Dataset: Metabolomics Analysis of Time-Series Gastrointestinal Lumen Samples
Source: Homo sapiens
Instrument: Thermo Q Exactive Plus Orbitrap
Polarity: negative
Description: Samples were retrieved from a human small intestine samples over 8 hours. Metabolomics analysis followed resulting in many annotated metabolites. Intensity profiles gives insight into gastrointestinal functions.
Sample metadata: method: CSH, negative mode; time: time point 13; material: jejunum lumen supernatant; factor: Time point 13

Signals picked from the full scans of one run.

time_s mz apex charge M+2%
85 205.158 4.4e5 - -
85 968.604 4.2e5 - -
85 138.586 3.5e5 - -
85 1234.738 1.9e5 - -
85 622.331 1.9e5 - -
85 138.589 1.8e5 - -
85 215.008 1.8e5 - -
85 199.169 1.3e5 - -
85 212.126 4.3e5 - -
85 212.055 4.3e5 - -
85 212.099 2.1e5 - -
86 187.096 7.7e5 - -
86 636.347 4.3e5 - -
86 1132.672 3.5e5 1 -
86 681.394 3.3e5 - -
86 742.384 2.0e5 - -
86 1049.675 2.0e5 - -
86 143.106 2.0e5 - -
86 554.586 1.4e5 - -
86 171.101 7.2e5 - -
86 293.174 4.6e5 - -
86 821.412 2.6e5 - -
86 530.299 2.5e5 - -
86 135.034 2.4e5 - -
86 556.324 2.2e5 - -
86 211.226 2.2e5 - -
86 358.150 2.0e5 - -
86 298.129 1.3e5 - -
87 395.245 5.8e5 1 -
87 137.026 4.9e5 - -
87 623.414 2.0e5 - -
87 534.279 1.9e5 - -
87 332.269 1.7e5 - -
87 118.028 1.2e5 - -
87 377.195 2.2e5 - -
87 609.490 1.3e5 - -
87 373.203 8.0e5 1 79
87 451.180 4.9e5 1 -
87 478.292 2.3e5 - -
87 421.202 1.6e5 - -
87 238.869 1.0e5 - -
88 237.870 1.1e5 - -
88 359.219 9.2e5 1 -
88 345.203 1.4e5 - -
88 415.305 1.3e5 - -
89 376.305 1.9e5 - -
89 335.175 1.2e5 - -
89 441.222 1.0e5 - -
89 178.944 1.4e5 - -
90 515.320 5.3e5 - -
90 561.325 2.9e5 1 -
90 336.079 1.8e5 - -
90 116.927 1.7e5 - -
90 657.344 1.3e5 - -
90 238.910 9.2e4 - -
90 370.242 1.1e5 - -
90 194.904 1.0e5 - -
91 484.362 2.0e5 - -
91 212.048 2.0e5 - -
91 311.167 1.9e5 - -
91 309.204 1.5e5 - -
91 179.033 1.0e5 - -
91 558.326 9.5e4 - -
91 608.386 3.0e5 - -
91 282.250 2.3e5 - -
91 527.297 2.1e5 - -
91 370.867 9.6e4 - -
91 297.996 9.2e4 - -
92 171.101 8.4e5 1 -
92 137.026 3.1e5 - -
92 212.100 1.6e5 - -
92 358.945 1.1e5 - -
92 174.960 9.4e4 - -
92 310.901 2.2e5 - -
92 187.096 1.6e5 - -
92 171.137 1.6e5 - -
92 374.893 1.4e5 - -
92 679.389 8.2e5 1 -
92 607.383 7.9e5 - -
92 715.366 5.4e5 1 39
92 511.302 5.1e5 1 -
92 428.315 3.8e5 1 -
92 725.394 1.6e5 - -
92 821.412 1.0e5 - -
93 202.944 4.1e5 - -
93 201.024 1.1e5 - -
93 146.023 1.0e5 - -
93 186.112 9.5e4 - -
93 409.203 6.4e5 1 19
93 439.271 3.2e5 - -
93 215.003 3.0e5 - -
93 157.085 1.8e5 - -
93 201.948 1.3e5 - -
93 223.019 1.1e5 - -
93 204.940 9.9e4 - -
94 487.181 3.5e5 1 -
94 395.218 3.3e5 - -
94 265.216 3.1e5 - -
94 645.490 9.1e4 - -
94 662.363 1.7e5 - -
94 343.284 1.4e5 - -
94 556.315 9.2e4 - -
95 566.344 3.9e5 1 -
95 211.223 1.6e5 - -
95 200.948 1.6e5 - -
95 393.283 1.2e5 - -
95 213.136 1.2e5 - -
95 501.196 2.5e5 - -
95 191.054 1.4e5 - -
96 409.233 2.4e5 1 -
96 423.219 1.7e5 - -
96 417.239 1.3e5 - -
96 365.235 1.1e5 - -
96 385.190 1.0e5 - -
96 560.295 9.7e4 - -
96 283.242 9.2e4 - -
96 212.020 8.8e5 - -
96 363.208 1.9e5 - -
96 425.215 1.3e5 - -
96 236.970 1.2e5 - -
96 412.894 1.1e5 - -
97 568.360 4.1e5 1 -
97 639.357 1.4e5 - -
97 240.869 1.3e5 - -
97 336.908 1.0e5 - -
97 260.916 9.4e4 - -
98 194.904 9.1e4 - -
98 314.926 2.7e5 - -
98 292.945 2.4e5 - -
98 233.923 2.2e5 - -
98 268.900 9.3e4 - -
99 209.933 1.5e5 - -
99 483.297 1.4e5 - -
99 175.952 1.1e5 - -
99 299.005 1.3e5 - -
99 436.281 4.8e5 1 -
99 487.181 1.9e5 - -
99 116.971 1.8e5 - -
100 409.204 4.1e5 1 30
100 395.218 2.2e5 1 -
101 551.342 2.6e5 - -
101 341.268 2.4e5 - -
101 527.297 2.3e5 - -
101 137.026 3.7e5 - -
101 529.295 1.1e5 - -
102 212.055 3.5e5 - -
102 414.886 1.5e5 - -
102 246.980 1.3e5 - -
102 489.276 1.8e5 1 -
102 527.323 1.1e5 - -
102 474.851 9.3e4 - -
102 297.996 8.9e4 - -
103 292.890 2.7e5 - -
103 633.363 2.0e5 - -
103 463.327 1.2e5 - -
103 434.930 1.1e5 - -
103 351.200 1.1e5 - -
104 307.227 2.5e5 - -
104 396.929 1.6e5 - -
104 335.219 3.9e5 1 -
104 349.203 2.2e5 - -
105 287.910 1.1e5 - -
105 142.039 9.2e4 - -
105 137.026 3.8e5 - -
105 397.203 1.4e5 - -
106 554.344 5.4e5 1 -
106 139.005 3.7e5 - -
106 650.363 1.6e5 - -
106 405.239 1.5e5 - -
106 494.324 1.4e5 - -
106 213.019 1.4e5 - -
106 469.264 1.9e5 - -
106 544.315 1.5e5 - -
106 200.948 1.3e5 - -
106 215.080 9.8e4 - -
107 212.926 2.6e5 - -
107 135.034 2.2e5 - -
107 269.247 1.0e5 - -
107 368.279 3.0e5 - -
108 477.196 6.0e5 1 19
108 322.274 3.9e5 1 -
108 466.292 3.3e5 1 -
108 256.235 1.7e5 - -
108 488.281 1.4e5 - -
108 635.505 1.3e5 1 -
108 467.237 1.1e5 - -
108 399.219 5.0e5 1 63
108 313.216 3.2e5 1 -
108 234.974 3.0e5 - -
108 361.190 3.0e5 - -
108 339.208 2.3e5 - -
108 447.217 1.7e5 - -
108 371.219 1.5e5 - -
108 403.210 1.2e5 - -
108 212.092 4.0e5 - -
108 155.945 3.1e5 - -
108 213.021 1.4e5 - -
108 387.213 1.1e5 - -
108 434.859 1.1e5 - -
109 215.081 1.0e5 - -
